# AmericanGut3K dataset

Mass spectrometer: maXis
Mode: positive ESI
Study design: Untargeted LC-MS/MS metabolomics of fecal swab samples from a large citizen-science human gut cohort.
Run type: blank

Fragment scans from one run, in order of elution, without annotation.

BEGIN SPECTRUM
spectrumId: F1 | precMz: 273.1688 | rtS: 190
Peak m/z | rel. int.
131.035 | 122
149.008 | 112
165.086 | 57
172.950 | 88
194.913 | 74
204.923 | 68
213.124 | 74
241.941 | 182
273.166 | 1000
END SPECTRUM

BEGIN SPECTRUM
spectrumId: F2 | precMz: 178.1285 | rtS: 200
Peak m/z | rel. int.
89.047 | 338
118.921 | 338
119.046 | 706
128.008 | 427
136.928 | 1000
140.946 | 279
148.981 | 353
159.002 | 294
161.097 | 353
167.916 | 279
172.952 | 338
END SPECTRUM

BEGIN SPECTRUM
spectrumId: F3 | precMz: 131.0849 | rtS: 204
Peak m/z | rel. int.
86.097 | 81
86.973 | 52
113.962 | 101
116.061 | 75
124.999 | 66
128.021 | 95
131.085 | 1000
END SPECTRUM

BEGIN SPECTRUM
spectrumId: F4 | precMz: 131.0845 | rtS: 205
Peak m/z | rel. int.
78.996 | 51
86.096 | 191
98.973 | 58
122.017 | 66
128.040 | 68
129.068 | 47
131.085 | 1000
END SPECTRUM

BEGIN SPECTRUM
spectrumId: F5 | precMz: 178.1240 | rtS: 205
Peak m/z | rel. int.
91.052 | 193
117.004 | 58
117.069 | 51
119.051 | 295
136.079 | 63
165.981 | 56
168.077 | 65
178.121 | 1000
END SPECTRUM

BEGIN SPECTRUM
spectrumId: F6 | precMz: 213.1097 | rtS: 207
Peak m/z | rel. int.
118.959 | 53
125.984 | 89
133.085 | 96
143.998 | 72
144.998 | 50
149.941 | 57
153.088 | 55
155.973 | 57
174.041 | 48
195.119 | 79
195.181 | 69
213.108 | 1000
END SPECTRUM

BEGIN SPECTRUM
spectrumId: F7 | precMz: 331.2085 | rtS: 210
Peak m/z | rel. int.
159.083 | 59
166.029 | 59
169.079 | 50
192.054 | 80
205.113 | 89
221.105 | 107
227.201 | 68
230.970 | 77
256.985 | 56
271.046 | 71
284.914 | 50
285.911 | 59
289.943 | 86
308.206 | 68
321.123 | 68
331.212 | 1000
END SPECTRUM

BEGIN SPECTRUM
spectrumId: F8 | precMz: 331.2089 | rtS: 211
Peak m/z | rel. int.
121.013 | 46
136.996 | 38
140.996 | 69
142.948 | 35
198.102 | 48
211.103 | 46
219.135 | 43
223.119 | 35
237.058 | 31
239.100 | 42
248.998 | 55
250.054 | 32
250.130 | 48
252.982 | 31
265.997 | 49
311.155 | 54
329.191 | 109
331.209 | 1000
END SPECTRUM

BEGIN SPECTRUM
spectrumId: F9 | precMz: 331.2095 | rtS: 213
Peak m/z | rel. int.
76.036 | 30
106.998 | 22
122.087 | 39
153.004 | 25
155.079 | 28
189.095 | 23
205.010 | 31
207.122 | 23
209.087 | 22
222.104 | 22
260.252 | 39
269.066 | 39
274.912 | 29
285.869 | 23
315.124 | 23
329.150 | 29
329.191 | 105
331.210 | 1000
END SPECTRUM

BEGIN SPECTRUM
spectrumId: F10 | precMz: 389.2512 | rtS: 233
Peak m/z | rel. int.
127.087 | 36
136.116 | 43
136.928 | 45
147.062 | 31
153.980 | 29
177.110 | 29
263.972 | 29
265.031 | 39
271.068 | 36
275.023 | 29
279.992 | 28
289.017 | 32
303.674 | 39
325.900 | 37
346.150 | 45
372.086 | 40
373.332 | 33
389.251 | 1000
END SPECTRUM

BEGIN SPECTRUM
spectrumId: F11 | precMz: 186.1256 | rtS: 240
Peak m/z | rel. int.
75.025 | 214
79.023 | 71
83.088 | 104
85.098 | 71
117.071 | 86
118.943 | 142
127.092 | 86
142.047 | 69
145.044 | 89
145.102 | 443
145.932 | 92
146.110 | 71
163.085 | 61
163.114 | 1000
164.117 | 173
181.102 | 64
181.125 | 438
182.126 | 99
END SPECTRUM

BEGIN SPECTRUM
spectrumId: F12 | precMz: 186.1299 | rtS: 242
Peak m/z | rel. int.
75.024 | 79
95.014 | 34
107.052 | 33
116.947 | 32
121.070 | 64
127.094 | 47
128.092 | 33
145.104 | 455
157.057 | 42
157.989 | 43
163.080 | 38
163.115 | 1000
163.937 | 60
164.111 | 63
166.986 | 29
177.020 | 39
181.122 | 105
186.128 | 229
END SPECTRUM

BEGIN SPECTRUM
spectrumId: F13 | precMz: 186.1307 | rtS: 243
Peak m/z | rel. int.
75.024 | 43
118.942 | 62
127.094 | 343
145.104 | 270
145.911 | 43
150.060 | 52
157.096 | 56
163.114 | 1000
163.938 | 79
164.115 | 69
165.008 | 43
169.120 | 47
180.020 | 78
180.955 | 55
182.128 | 82
183.132 | 59
183.979 | 46
186.132 | 244
END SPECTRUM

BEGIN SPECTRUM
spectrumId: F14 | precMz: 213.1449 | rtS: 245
Peak m/z | rel. int.
81.068 | 55
110.071 | 90
117.076 | 82
123.942 | 96
125.979 | 79
143.997 | 93
167.054 | 71
169.011 | 71
170.082 | 85
185.112 | 71
193.979 | 52
195.122 | 101
199.853 | 60
200.099 | 71
200.941 | 74
209.981 | 66
213.144 | 1000
END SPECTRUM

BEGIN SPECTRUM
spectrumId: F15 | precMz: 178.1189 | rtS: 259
Peak m/z | rel. int.
118.920 | 239
119.047 | 1000
131.003 | 413
146.070 | 304
157.078 | 250
159.004 | 315
END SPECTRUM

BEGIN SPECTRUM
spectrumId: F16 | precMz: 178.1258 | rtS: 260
Peak m/z | rel. int.
119.047 | 208
136.929 | 179
162.972 | 49
167.021 | 62
178.123 | 1000
END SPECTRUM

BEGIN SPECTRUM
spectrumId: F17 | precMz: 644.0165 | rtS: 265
Peak m/z | rel. int.
99.983 | 66
168.940 | 87
200.986 | 82
241.041 | 68
265.156 | 98
269.016 | 66
397.831 | 112
422.285 | 74
437.932 | 74
461.087 | 98
471.161 | 76
475.280 | 139
552.303 | 68
558.999 | 117
583.587 | 90
612.899 | 148
631.350 | 74
644.013 | 1000
END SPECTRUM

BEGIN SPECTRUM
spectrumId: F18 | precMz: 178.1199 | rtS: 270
Peak m/z | rel. int.
92.056 | 93
118.001 | 97
119.051 | 97
124.022 | 121
125.959 | 97
145.065 | 76
160.084 | 76
169.001 | 55
178.123 | 1000
END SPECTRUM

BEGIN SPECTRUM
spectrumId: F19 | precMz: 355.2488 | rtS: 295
Peak m/z | rel. int.
77.001 | 75
86.095 | 61
105.071 | 77
133.106 | 94
147.118 | 83
151.085 | 61
171.008 | 72
173.011 | 58
175.010 | 58
197.100 | 83
213.091 | 55
223.911 | 72
231.126 | 108
284.978 | 77
303.185 | 55
309.907 | 83
330.869 | 75
355.247 | 1000
END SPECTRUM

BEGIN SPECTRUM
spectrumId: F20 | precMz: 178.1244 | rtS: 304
Peak m/z | rel. int.
91.054 | 124
105.034 | 36
119.049 | 183
125.968 | 26
167.026 | 39
172.947 | 57
178.123 | 1000
END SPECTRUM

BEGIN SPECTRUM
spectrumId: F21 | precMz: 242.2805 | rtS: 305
Peak m/z | rel. int.
85.103 | 53
125.023 | 53
132.973 | 118
139.114 | 99
186.150 | 105
207.939 | 118
232.832 | 90
242.284 | 1000
END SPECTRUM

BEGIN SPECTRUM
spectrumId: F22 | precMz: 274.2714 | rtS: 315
Peak m/z | rel. int.
106.085 | 742
110.068 | 807
165.053 | 677
168.954 | 613
171.140 | 709
199.109 | 774
203.108 | 580
218.112 | 903
231.050 | 1000
235.999 | 548
256.242 | 774
END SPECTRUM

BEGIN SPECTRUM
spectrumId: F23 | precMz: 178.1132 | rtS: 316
Peak m/z | rel. int.
109.029 | 350
119.048 | 1000
140.995 | 933
154.940 | 800
END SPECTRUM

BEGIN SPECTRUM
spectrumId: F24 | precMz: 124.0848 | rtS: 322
Peak m/z | rel. int.
102.962 | 85
113.965 | 103
124.086 | 1000
END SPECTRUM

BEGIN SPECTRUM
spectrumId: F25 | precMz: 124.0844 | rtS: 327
Peak m/z | rel. int.
84.958 | 96
108.068 | 133
113.959 | 150
116.971 | 90
124.086 | 1000
END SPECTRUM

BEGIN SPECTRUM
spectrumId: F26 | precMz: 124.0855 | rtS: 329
Peak m/z | rel. int.
83.060 | 209
96.081 | 46
124.086 | 1000
END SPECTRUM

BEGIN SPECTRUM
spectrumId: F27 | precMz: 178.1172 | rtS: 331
Peak m/z | rel. int.
90.897 | 386
93.070 | 386
116.077 | 277
119.050 | 1000
149.011 | 398
159.944 | 277
167.022 | 313
END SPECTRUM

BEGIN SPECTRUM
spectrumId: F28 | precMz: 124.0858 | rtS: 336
Peak m/z | rel. int.
83.059 | 65
109.946 | 65
113.963 | 65
115.938 | 44
124.086 | 1000
END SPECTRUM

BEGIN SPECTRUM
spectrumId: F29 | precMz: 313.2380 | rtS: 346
Peak m/z | rel. int.
80.948 | 596
115.956 | 809
141.128 | 660
163.003 | 702
224.200 | 596
233.183 | 596
267.227 | 341
272.004 | 404
273.163 | 383
273.829 | 554
278.939 | 362
285.127 | 383
293.212 | 383
295.228 | 1000
296.285 | 362
305.958 | 724
308.903 | 575
END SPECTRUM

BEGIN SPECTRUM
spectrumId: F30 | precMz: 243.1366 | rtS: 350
Peak m/z | rel. int.
85.099 | 389
184.946 | 221
225.118 | 211
238.739 | 453
243.134 | 1000
END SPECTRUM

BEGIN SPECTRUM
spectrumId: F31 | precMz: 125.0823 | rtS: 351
Peak m/z | rel. int.
83.059 | 900
84.960 | 900
116.966 | 1000
END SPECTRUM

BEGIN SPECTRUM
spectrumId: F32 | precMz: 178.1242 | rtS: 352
Peak m/z | rel. int.
119.049 | 1000
120.993 | 128
131.931 | 134
137.920 | 121
142.001 | 168
154.943 | 228
158.027 | 148
160.076 | 329
END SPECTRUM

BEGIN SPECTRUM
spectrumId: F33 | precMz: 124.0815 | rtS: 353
Peak m/z | rel. int.
83.058 | 46
90.947 | 28
96.041 | 44
114.962 | 62
117.953 | 42
124.084 | 1000
END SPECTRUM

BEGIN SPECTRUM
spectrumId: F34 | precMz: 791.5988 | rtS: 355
Peak m/z | rel. int.
105.065 | 419
117.091 | 1000
175.109 | 297
276.043 | 284
293.126 | 243
298.132 | 540
367.275 | 257
415.279 | 325
447.251 | 284
528.285 | 257
591.178 | 284
603.914 | 230
709.441 | 230
735.409 | 257
748.969 | 270
791.594 | 878
END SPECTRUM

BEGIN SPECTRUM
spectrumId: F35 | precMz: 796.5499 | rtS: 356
Peak m/z | rel. int.
110.071 | 39
249.164 | 41
318.043 | 44
323.156 | 48
331.218 | 38
379.894 | 50
438.784 | 41
443.462 | 50
449.522 | 51
489.292 | 38
506.521 | 45
520.008 | 51
529.796 | 39
530.137 | 45
602.958 | 47
651.349 | 51
749.517 | 45
796.553 | 1000
END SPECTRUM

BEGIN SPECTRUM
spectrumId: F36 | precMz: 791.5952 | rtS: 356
Peak m/z | rel. int.
97.988 | 252
117.087 | 402
159.138 | 215
175.133 | 467
176.133 | 262
234.170 | 206
275.144 | 206
283.174 | 234
291.214 | 262
310.231 | 252
523.384 | 281
687.010 | 234
730.115 | 215
773.591 | 542
787.553 | 215
788.314 | 224
788.768 | 243
791.600 | 1000
END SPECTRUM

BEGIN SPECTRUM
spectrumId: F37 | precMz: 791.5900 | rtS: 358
Peak m/z | rel. int.
117.086 | 316
118.092 | 303
139.014 | 421
175.133 | 658
178.097 | 329
247.158 | 421
292.215 | 382
304.907 | 250
342.839 | 289
358.897 | 474
387.238 | 316
508.926 | 289
513.559 | 408
542.823 | 250
628.954 | 329
692.914 | 276
789.693 | 263
791.581 | 1000
END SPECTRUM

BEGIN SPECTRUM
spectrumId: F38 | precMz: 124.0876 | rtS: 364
Peak m/z | rel. int.
81.032 | 59
124.087 | 1000
END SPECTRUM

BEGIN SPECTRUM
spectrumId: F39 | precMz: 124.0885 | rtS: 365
Peak m/z | rel. int.
83.059 | 44
86.356 | 46
124.085 | 1000
END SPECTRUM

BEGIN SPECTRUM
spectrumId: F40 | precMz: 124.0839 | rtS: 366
Peak m/z | rel. int.
91.948 | 32
99.951 | 80
124.086 | 1000
END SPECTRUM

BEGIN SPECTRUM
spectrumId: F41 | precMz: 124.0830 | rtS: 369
Peak m/z | rel. int.
83.060 | 142
99.935 | 48
107.033 | 85
124.087 | 1000
END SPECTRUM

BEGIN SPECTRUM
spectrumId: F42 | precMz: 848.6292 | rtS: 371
Peak m/z | rel. int.
115.076 | 504
117.091 | 333
158.088 | 333
175.135 | 447
184.070 | 187
234.185 | 163
276.155 | 171
277.046 | 228
293.173 | 236
306.150 | 268
411.998 | 187
509.699 | 260
605.758 | 171
606.635 | 163
712.390 | 236
762.976 | 171
785.998 | 179
848.625 | 1000
END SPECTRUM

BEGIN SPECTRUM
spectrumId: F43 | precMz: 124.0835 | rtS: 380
Peak m/z | rel. int.
83.062 | 44
90.945 | 40
99.950 | 48
107.061 | 86
114.958 | 44
124.086 | 1000
END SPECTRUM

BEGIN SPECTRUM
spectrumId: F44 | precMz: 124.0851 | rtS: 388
Peak m/z | rel. int.
123.054 | 28
123.092 | 109
124.039 | 54
124.064 | 32
124.087 | 1000
END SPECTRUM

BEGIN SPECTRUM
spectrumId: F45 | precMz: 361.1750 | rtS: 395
Peak m/z | rel. int.
81.066 | 63
133.019 | 42
133.101 | 42
161.077 | 40
212.003 | 42
230.165 | 50
263.097 | 59
279.229 | 63
287.340 | 61
295.889 | 42
320.854 | 44
327.270 | 48
341.253 | 103
342.115 | 44
349.415 | 48
358.265 | 40
359.249 | 36
361.176 | 1000
END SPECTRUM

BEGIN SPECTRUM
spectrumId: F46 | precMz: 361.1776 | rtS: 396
Peak m/z | rel. int.
177.013 | 74
179.144 | 77
185.077 | 56
192.970 | 74
228.147 | 53
255.225 | 59
256.115 | 115
267.270 | 65
304.918 | 62
316.351 | 68
319.212 | 68
335.274 | 62
341.257 | 59
343.266 | 92
351.694 | 56
353.205 | 95
359.238 | 71
361.176 | 1000
END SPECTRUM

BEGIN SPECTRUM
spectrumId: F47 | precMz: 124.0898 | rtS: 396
Peak m/z | rel. int.
83.060 | 107
107.058 | 103
124.086 | 1000
END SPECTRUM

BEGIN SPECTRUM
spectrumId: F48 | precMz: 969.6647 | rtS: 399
Peak m/z | rel. int.
140.068 | 89
161.012 | 92
211.041 | 86
234.147 | 121
237.090 | 76
262.248 | 67
333.207 | 111
375.180 | 73
423.864 | 76
461.935 | 54
622.897 | 61
656.066 | 61
766.985 | 57
805.965 | 70
896.416 | 83
965.723 | 89
966.962 | 61
969.674 | 1000
END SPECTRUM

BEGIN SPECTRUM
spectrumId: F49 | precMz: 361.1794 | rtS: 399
Peak m/z | rel. int.
83.086 | 84
229.066 | 56
252.233 | 53
272.126 | 78
325.241 | 50
329.275 | 69
342.252 | 81
361.179 | 1000
END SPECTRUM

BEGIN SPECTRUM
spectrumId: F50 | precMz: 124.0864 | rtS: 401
Peak m/z | rel. int.
97.075 | 40
124.086 | 1000
END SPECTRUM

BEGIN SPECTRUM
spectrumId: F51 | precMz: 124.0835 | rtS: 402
Peak m/z | rel. int.
95.056 | 22
109.036 | 34
124.086 | 1000
END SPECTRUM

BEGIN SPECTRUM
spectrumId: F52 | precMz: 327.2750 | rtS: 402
Peak m/z | rel. int.
77.003 | 88
78.005 | 60
95.017 | 189
128.106 | 110
132.093 | 101
138.913 | 91
184.207 | 91
249.262 | 57
280.097 | 63
293.243 | 50
297.272 | 53
311.277 | 72
325.094 | 79
327.270 | 1000
END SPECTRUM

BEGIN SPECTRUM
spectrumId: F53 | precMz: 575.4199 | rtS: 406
Peak m/z | rel. int.
80.946 | 50
118.085 | 50
152.068 | 64
226.954 | 58
307.109 | 74
308.233 | 41
326.970 | 41
327.172 | 45
371.174 | 48
376.698 | 54
433.119 | 43
469.314 | 43
489.520 | 48
492.312 | 45
497.375 | 66
519.259 | 85
573.492 | 64
575.414 | 1000
END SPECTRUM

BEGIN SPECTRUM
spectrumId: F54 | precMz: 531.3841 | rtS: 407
Peak m/z | rel. int.
168.038 | 75
168.062 | 57
176.997 | 57
203.037 | 83
336.661 | 69
353.297 | 80
355.112 | 55
370.845 | 60
391.214 | 80
422.178 | 52
429.006 | 75
437.658 | 109
473.104 | 95
487.347 | 52
515.520 | 52
519.373 | 69
529.029 | 75
531.387 | 1000
END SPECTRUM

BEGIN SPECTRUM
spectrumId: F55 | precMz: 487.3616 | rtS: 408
Peak m/z | rel. int.
130.096 | 39
147.079 | 36
149.134 | 55
162.116 | 68
205.180 | 48
216.929 | 55
237.182 | 61
243.283 | 41
245.160 | 31
293.189 | 51
299.305 | 31
302.967 | 32
443.235 | 32
461.914 | 34
462.351 | 51
466.239 | 38
485.346 | 39
487.359 | 1000
END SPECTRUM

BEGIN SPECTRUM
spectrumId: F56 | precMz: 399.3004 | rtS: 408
Peak m/z | rel. int.
159.027 | 728
205.160 | 1000
221.156 | 576
245.114 | 788
258.193 | 636
274.964 | 636
359.275 | 940
377.999 | 636
390.804 | 515
END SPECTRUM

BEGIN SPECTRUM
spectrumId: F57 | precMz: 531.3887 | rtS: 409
Peak m/z | rel. int.
124.984 | 76
163.989 | 81
173.932 | 50
217.068 | 55
221.105 | 86
242.274 | 60
247.071 | 50
261.092 | 70
299.065 | 94
357.191 | 50
387.169 | 86
411.755 | 97
416.166 | 47
455.271 | 50
479.088 | 73
489.262 | 78
529.458 | 84
531.386 | 1000
END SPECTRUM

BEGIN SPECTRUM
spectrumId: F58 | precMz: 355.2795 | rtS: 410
Peak m/z | rel. int.
78.004 | 60
93.034 | 62
99.063 | 91
101.041 | 66
107.054 | 77
117.069 | 77
135.045 | 60
147.082 | 121
149.100 | 68
160.090 | 66
204.888 | 75
286.129 | 66
313.291 | 166
331.254 | 62
331.303 | 618
332.300 | 185
342.719 | 60
355.283 | 1000
END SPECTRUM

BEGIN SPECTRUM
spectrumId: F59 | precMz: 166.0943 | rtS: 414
Peak m/z | rel. int.
107.059 | 250
123.080 | 170
124.085 | 1000
END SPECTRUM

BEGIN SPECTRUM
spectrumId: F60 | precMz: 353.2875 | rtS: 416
Peak m/z | rel. int.
75.025 | 182
77.005 | 105
89.040 | 118
95.017 | 100
97.047 | 100
131.090 | 132
152.096 | 105
186.913 | 150
217.200 | 109
230.148 | 186
241.804 | 100
279.187 | 173
295.288 | 105
313.248 | 132
313.288 | 141
331.306 | 1000
349.309 | 136
353.290 | 150
END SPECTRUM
